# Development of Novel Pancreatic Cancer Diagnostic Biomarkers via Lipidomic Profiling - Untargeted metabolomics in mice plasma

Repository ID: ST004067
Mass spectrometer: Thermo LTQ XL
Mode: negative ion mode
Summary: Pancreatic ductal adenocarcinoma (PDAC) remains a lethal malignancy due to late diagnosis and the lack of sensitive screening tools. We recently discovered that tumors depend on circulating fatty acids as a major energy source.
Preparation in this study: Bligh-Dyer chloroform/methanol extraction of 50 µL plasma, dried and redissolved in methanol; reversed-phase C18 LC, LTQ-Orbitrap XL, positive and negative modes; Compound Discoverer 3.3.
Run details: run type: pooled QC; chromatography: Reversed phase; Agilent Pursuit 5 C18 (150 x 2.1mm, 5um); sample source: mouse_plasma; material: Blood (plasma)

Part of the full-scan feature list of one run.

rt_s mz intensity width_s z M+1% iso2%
74 250.1 1.8e5 3 - - -
76 157.0 1.1e6 10 - - -
76 170.9 2.2e5 11 - - -
77 201.0 3.2e5 6 - - -
78 147.0 6.2e5 12 - - -
78 149.0 2.2e5 4 - - -
79 286.9 2.4e5 14 - - -
79 288.9 2.3e5 3 - - -
79 420.2 3.4e5 3 - - -
79 92.9 2.6e5 12 - - -
79 278.8 2.6e5 4 - - -
79 276.9 2.3e5 5 - - -
79 218.9 2.2e5 2 - - -
80 187.0 1.0e6 2 - - -
80 410.2 2.8e5 4 - - -
80 114.1 2.4e6 3 - - -
80 208.8 1.5e5 4 - - -
81 249.1 3.4e6 3 1 13 -
82 268.8 4.5e5 9 - - -
82 172.0 3.4e5 3 - - -
82 270.8 2.8e5 7 - - -
82 266.8 2.8e5 7 - - -
82 152.9 2.7e5 13 - - -
82 307.0 2.3e5 3 - - -
82 210.8 2.0e5 7 - - -
82 189.1 2.7e5 5 - - -
82 150.9 2.6e5 13 - - -
82 223.1 2.5e5 5 - - -
87 283.1 2.8e5 6 - - -
87 148.0 1.6e5 3 - - -
88 203.1 1.5e5 4 - - -
89 251.1 8.9e5 5 - - -
89 217.1 6.1e5 7 - - -
89 173.1 4.0e5 6 - - -
89 116.1 3.4e5 7 - - -
89 338.1 2.9e5 6 - - -
89 174.0 1.3e5 3 - - -
95 265.1 2.3e6 7 1 11 -
95 231.1 1.1e6 7 1 13 -
95 299.1 9.0e5 7 1 15 -
95 130.1 8.8e5 7 - - -
95 187.1 6.6e5 7 - - -
95 164.1 6.5e5 9 - - -
95 221.1 3.1e5 9 - - -
95 188.0 2.6e5 7 - - -
95 323.1 2.4e5 7 - - -
95 117.0 1.7e5 17 - - -
95 222.0 1.4e5 4 - - -
103 268.8 1.1e5 38 - - -
103 156.9 1.1e5 33 - - -
103 92.9 9.9e4 40 - - -
104 160.8 1.3e6 54 - - -
104 162.8 1.2e6 54 - - -
104 164.8 4.1e5 51 - - -
105 410.2 1.5e6 10 1 21 -
105 420.2 7.8e5 8 1 23 -
105 374.2 5.7e5 8 1 20 -
105 412.2 4.8e5 10 1 20 -
105 154.9 1.7e5 39 - - -
109 158.9 5.9e4 12 - - -
114 270.8 6.1e4 11 - - -
117 158.9 8.2e4 49 - - -
119 197.8 8.0e4 29 - - -
119 195.8 6.0e4 9 - - -
120 236.1 1.2e5 5 - - -
122 293.2 1.0e6 8 1 18 -
122 236.1 1.8e5 5 - - -
122 221.2 1.3e5 8 - - -
122 351.1 8.0e4 5 - - -
124 191.1 1.2e5 8 - - -
131 390.2 2.8e5 9 1 21 -
131 426.2 6.2e4 5 - - -
134 233.9 1.7e5 33 - - -
134 164.9 1.3e5 77 - - -
134 235.2 1.0e5 9 - - -
142 173.0 3.5e4 9 - - -
150 219.8 2.6e5 31 - - -
150 221.8 1.9e5 31 - - -
151 265.1 9.7e4 24 - - -
153 407.3 6.0e4 5 - - -
153 443.3 4.2e4 4 - - -
153 208.1 4.0e4 3 - - -
153 173.0 3.6e4 29 - - -
155 205.0 3.9e4 27 - - -
156 297.2 1.8e5 26 - - -
156 313.2 4.3e4 4 - - -
160 233.1 1.7e5 6 - - -
169 175.0 1.7e5 80 - - -
169 103.0 1.3e5 60 - - -
169 406.2 7.3e4 7 - - -
169 105.0 4.5e4 42 - - -
169 189.0 3.3e4 13 - - -
170 242.9 3.5e4 20 - - -
170 239.2 1.5e5 7 - - -
171 369.1 3.3e4 9 - - -
172 311.2 6.5e5 18 1 17 -
172 215.0 6.0e4 47 - - -
175 379.2 4.0e4 11 - - -
184 242.2 3.0e5 6 - - -
184 377.2 3.0e5 6 - - -
184 198.1 2.1e5 6 - - -
186 293.2 1.9e5 8 - - -
187 214.2 3.4e5 6 - - -
188 391.3 8.9e6 7 1 26 3
188 325.2 1.1e6 12 1 19 -
188 427.3 9.2e5 6 1 24 30
188 449.3 4.2e5 6 - - -
188 459.3 3.6e5 7 - - -
188 240.2 3.3e5 6 - - -
188 451.2 1.2e5 5 - - -
188 169.0 1.9e5 115 - - -
192 295.2 9.4e4 5 - - -
193 241.2 1.8e5 6 1 27 -
193 103.0 1.1e5 29 - - -
193 164.9 6.2e4 8 - - -
193 377.2 4.0e4 3 - - -
194 250.1 5.0e5 6 1 15 -
197 249.0 4.8e4 8 - - -
198 407.2 8.6e4 9 - - -
199 339.2 1.3e6 11 1 20 4
201 391.2 2.5e5 4 - - -
201 256.2 1.9e5 5 - - -
201 277.2 1.7e5 6 - - -
201 212.2 1.3e5 5 - - -
201 313.1 1.0e5 5 - - -
201 323.2 8.5e4 4 - - -
202 297.2 1.3e5 6 - - -
203 267.2 9.7e4 4 - - -
203 388.2 7.4e4 3 - - -
203 417.2 8.8e4 8 - - -
204 659.3 1.3e5 8 - - -
204 433.2 8.7e4 4 - - -
206 635.3 1.6e5 9 - - -
206 215.0 8.8e4 38 - - -
206 321.2 1.0e6 9 1 16 -
207 611.3 1.9e5 10 1 34 -
207 489.3 7.2e4 4 - - -
209 250.1 4.3e4 7 - - -
210 113.0 2.7e5 61 - - -
210 485.3 1.6e5 7 1 30 -
210 243.2 7.6e4 7 - - -
210 249.0 6.1e4 16 - - -
210 181.0 5.9e4 16 - - -
213 512.3 1.3e5 5 - - -
214 473.3 6.3e5 5 1 28 -
214 588.4 1.5e5 3 - - -
214 489.3 6.7e4 3 - - -
214 307.2 5.6e4 2 - - -
215 562.3 1.2e5 5 - - -
215 589.5 7.2e4 2 - - -
216 587.3 2.0e5 5 - - -
216 257.2 7.2e4 18 - - -
216 452.3 6.2e4 3 - - -
217 347.2 5.8e4 2 - - -
218 405.2 9.7e4 5 - - -
218 270.2 8.7e4 4 - - -
221 538.3 2.8e5 5 1 25 -
221 613.3 1.1e5 3 - - -
222 269.2 7.8e4 4 - - -
222 243.2 5.9e4 7 - - -
224 327.2 1.7e5 5 - - -
224 525.3 1.1e5 3 - - -
225 303.2 2.3e5 5 - - -
225 504.3 1.2e5 4 - - -
225 554.3 1.2e5 5 - - -
225 566.3 9.8e4 3 - - -
225 476.3 7.7e5 4 1 24 -
225 279.2 3.5e5 4 - - -
226 249.1 1.4e5 4 - - -
226 270.2 1.2e5 3 - - -
227 405.2 1.1e5 3 - - -
228 612.3 4.4e5 4 1 37 -
228 361.2 1.0e5 2 - - -
229 588.3 9.0e5 5 1 29 -
230 524.3 5.8e5 4 1 30 -
230 285.2 1.3e5 19 - - -
230 500.3 7.2e5 4 1 25 -
231 295.2 1.6e5 4 - - -
232 564.3 3.0e6 5 1 30 5
232 476.3 1.1e6 4 1 25 -
232 419.2 6.0e5 4 1 22 -
232 284.2 5.7e5 4 - - -
232 240.2 3.1e5 4 - - -
232 504.3 2.5e5 5 - - -
232 554.3 1.3e5 5 - - -
232 415.2 1.1e5 7 - - -
233 615.3 2.1e5 4 - - -
236 542.3 6.9e4 2 - - -
237 333.2 1.6e5 4 - - -
237 379.2 6.9e4 2 - - -
237 608.3 5.6e4 2 - - -
238 257.2 8.4e4 5 - - -
239 113.0 1.4e5 7 - - -
239 363.2 1.1e5 4 - - -
241 566.3 4.1e5 4 1 29 -
241 590.3 1.8e5 4 - - -
243 335.2 6.1e5 4 1 20 -
244 540.3 4.5e6 6 1 27 5
244 480.3 3.7e5 6 - - -
244 478.3 2.0e5 3 - - -
245 452.3 2.9e6 4 1 24 -
245 377.3 6.9e5 4 1 20 -
245 255.2 3.6e5 5 - - -
245 417.2 3.1e5 5 - - -
245 511.3 1.5e5 4 - - -
246 530.3 1.8e5 7 - - -
246 254.2 1.4e5 2 - - -
247 285.2 3.0e5 10 - - -
247 325.3 1.4e5 4 - - -
247 299.3 4.4e5 9 - - -
247 311.3 1.2e5 3 - - -
248 297.2 2.4e5 6 - - -
249 566.3 2.0e6 5 1 26 -
249 506.3 1.2e5 2 - - -
250 173.0 1.7e5 4 - - -
251 478.3 1.0e6 4 1 23 -
251 281.2 1.4e5 3 - - -
252 465.3 5.8e6 7 1 30 4
252 271.2 1.2e6 4 1 16 -
253 377.3 3.1e5 3 - - -
254 298.2 8.1e5 4 - - -
255 433.3 8.7e5 4 1 25 -
255 493.4 1.8e5 4 - - -
255 277.2 1.3e5 3 - - -
255 533.3 1.2e5 4 - - -
256 479.3 1.8e5 12 - - -
256 436.3 1.2e5 2 - - -
257 349.2 1.5e5 3 - - -
259 312.3 2.4e6 4 1 20 -
259 268.2 1.2e6 5 1 17 -
259 554.3 2.2e5 4 - - -
259 297.2 1.2e5 3 - - -
259 447.3 2.7e6 4 1 28 4
262 113.0 2.7e5 16 - - -
262 526.3 1.5e5 3 - - -
264 327.2 2.8e6 4 1 22 -
264 283.2 2.3e5 3 - - -
264 395.2 1.5e5 2 - - -
265 745.6 2.2e5 5 - - -
265 569.4 1.8e5 4 - - -
265 191.0 4.7e5 4 - - -
265 669.6 3.2e5 8 1 42 -
265 480.3 1.3e5 2 - - -
266 659.5 1.9e5 6 - - -
268 303.2 6.7e5 4 - - -
268 363.2 7.3e5 2 - - -
269 349.3 8.5e5 4 - - -
269 351.3 2.7e5 3 - - -
270 313.3 3.7e5 16 - - -
270 347.3 8.1e5 4 - - -
271 363.2 5.7e6 4 1 23 4
271 299.3 6.0e5 4 - - -
272 279.2 1.2e6 4 1 20 -
272 389.2 2.5e5 5 - - -
272 461.3 7.1e5 4 1 26 -
272 405.3 2.8e5 3 - - -
272 282.2 2.7e5 7 - - -
273 480.3 1.8e6 4 1 24 -
273 326.3 5.2e5 4 - - -
273 374.2 4.2e5 7 - - -
273 283.3 2.1e5 3 - - -
273 568.4 1.3e6 8 1 30 -
274 389.3 2.0e5 4 - - -
275 205.0 1.2e5 3 - - -
276 173.0 1.9e5 7 - - -
278 169.0 1.1e5 7 - - -
278 330.2 1.3e5 3 - - -
280 378.3 1.0e5 3 - - -
280 329.2 2.2e5 4 - - -
281 461.3 3.3e6 4 1 27 4
281 326.3 3.1e6 4 1 21 -
282 299.3 3.7e5 5 - - -
285 377.3 7.1e5 4 - - -
285 113.0 3.5e5 6 - - -
285 459.3 3.2e5 3 - - -
286 365.2 2.4e5 6 - - -
286 255.2 5.2e5 4 - - -
286 339.2 3.0e5 3 - - -
287 475.3 1.8e7 4 1 30 4
287 340.3 1.4e7 4 1 21 2
287 296.3 6.7e6 4 1 19 -
287 431.3 3.8e5 4 - - -
287 374.2 2.7e5 2 - - -
289 404.3 3.0e5 4 - - -
289 355.3 2.8e5 16 - - -
290 281.2 5.6e5 5 - - -
290 355.3 3.3e5 10 - - -
290 857.5 1.0e6 5 1 45 -
290 327.3 3.4e5 13 - - -
290 369.3 3.0e5 14 - - -
291 465.3 1.4e6 4 1 29 -
291 115.4 3.6e5 5 - - -
291 146.0 3.0e5 8 - - -
291 539.3 2.7e5 4 - - -
291 115.4 2.5e5 7 - - -
291 883.5 4.9e5 4 - - -
291 833.5 4.8e5 4 1 43 -
293 341.3 3.8e5 14 - - -
293 859.5 1.6e5 3 - - -
293 191.0 3.6e5 4 - - -
295 383.4 2.2e5 9 - - -
295 490.3 2.0e5 3 - - -
296 313.3 1.6e5 5 - - -
299 433.3 8.9e5 4 1 29 -
299 375.3 8.6e5 4 - - -
299 391.3 1.2e7 4 1 25 4
299 411.3 7.3e5 4 - - -
299 429.2 2.8e5 3 - - -
299 309.2 2.7e5 6 - - -
299 413.3 2.3e5 3 - - -
300 427.3 7.6e5 4 - - -
300 377.3 2.6e6 5 1 20 -
300 379.3 8.2e5 4 - - -
301 489.3 1.6e6 4 1 27 -
301 354.3 1.1e6 4 - - -
301 310.3 5.1e5 4 - - -
301 897.5 2.4e5 4 - - -
302 383.3 1.3e5 3 - - -
303 402.3 2.4e5 4 - - -
303 873.5 1.9e5 5 - - -
303 369.3 1.2e5 3 - - -
303 341.3 1.2e5 3 - - -
303 421.3 2.0e5 2 - - -
304 417.3 5.3e5 3 1 29 -
304 874.5 9.8e4 2 - - -
305 93.5 1.0e5 2 - - -
308 849.5 2.1e5 6 1 52 -
309 115.4 2.8e5 4 - - -
309 146.1 2.7e5 4 - - -
309 93.5 1.8e5 7 - - -
310 885.5 1.4e6 8 1 50 19
311 489.3 1.8e6 5 1 27 -
311 354.3 1.3e6 5 1 26 -
311 465.3 6.5e5 9 1 30 -
313 861.5 2.5e5 4 - - -
313 115.4 2.7e5 5 - - -
316 503.3 1.2e7 6 1 31 4
316 324.3 3.6e6 6 1 20 -
316 368.3 8.1e6 6 1 25 -
319 115.4 3.6e5 8 - - -
319 857.5 3.1e5 3 - - -
319 146.1 3.0e5 14 - - -
319 115.4 2.7e5 10 - - -
319 77.2 2.5e5 21 - - -
319 115.4 2.5e5 26 - - -
319 77.2 2.3e5 20 - - -
319 93.5 2.3e5 16 - - -
319 370.3 2.2e5 7 - - -
319 106.1 2.0e5 23 - - -
319 337.3 1.8e5 7 - - -
319 402.3 2.9e5 2 - - -
320 465.3 7.7e5 6 1 29 -
320 367.2 4.3e5 3 - - -
320 887.6 2.0e5 5 - - -
322 369.3 3.1e5 10 - - -
322 353.3 3.0e5 3 - - -
322 77.3 2.4e5 20 - - -
322 393.3 4.2e5 2 - - -
322 383.3 3.6e5 9 - - -
322 355.3 3.0e5 9 - - -
322 397.4 2.7e5 9 - - -
322 411.4 2.0e5 7 - - -
326 169.0 1.1e5 3 - - -
328 901.5 4.7e5 5 1 58 -
328 146.0 2.7e5 6 - - -
329 503.3 1.0e6 4 1 31 -
329 368.3 7.7e5 4 - - -
329 877.5 3.5e5 4 - - -
330 455.3 9.5e5 5 - - -
330 337.3 4.0e5 5 - - -
330 459.3 3.0e5 3 - - -
330 419.3 1.1e7 5 1 27 5
330 403.3 8.9e5 5 1 27 -
330 324.3 2.4e5 4 - - -
331 439.3 8.8e5 5 - - -
331 441.3 3.2e5 5 - - -
333 487.3 2.8e5 4 - - -
333 579.4 2.3e5 4 - - -
333 352.3 2.5e5 5 - - -
334 386.3 1.7e5 3 - - -
334 405.3 1.1e5 2 - - -
336 449.3 3.0e5 5 1 29 -
337 411.4 1.3e5 23 - - -
337 397.4 1.2e5 24 - - -
338 481.3 2.7e5 4 - - -
339 445.3 3.0e6 5 1 28 5
339 169.0 1.3e5 83 - - -
339 369.3 1.3e5 11 - - -
341 215.0 1.0e5 71 - - -
341 433.3 4.2e5 5 1 26 -
341 383.4 1.6e5 15 - - -
341 402.3 1.3e5 4 - - -
341 469.3 9.9e4 3 - - -
344 419.3 2.0e5 5 - - -
344 885.5 1.7e5 7 1 53 -
344 425.4 1.0e5 23 - - -
344 299.3 7.6e4 7 - - -
346 487.3 7.9e5 5 1 30 -
346 352.3 1.1e6 5 1 22 -
346 355.3 1.3e5 7 - - -
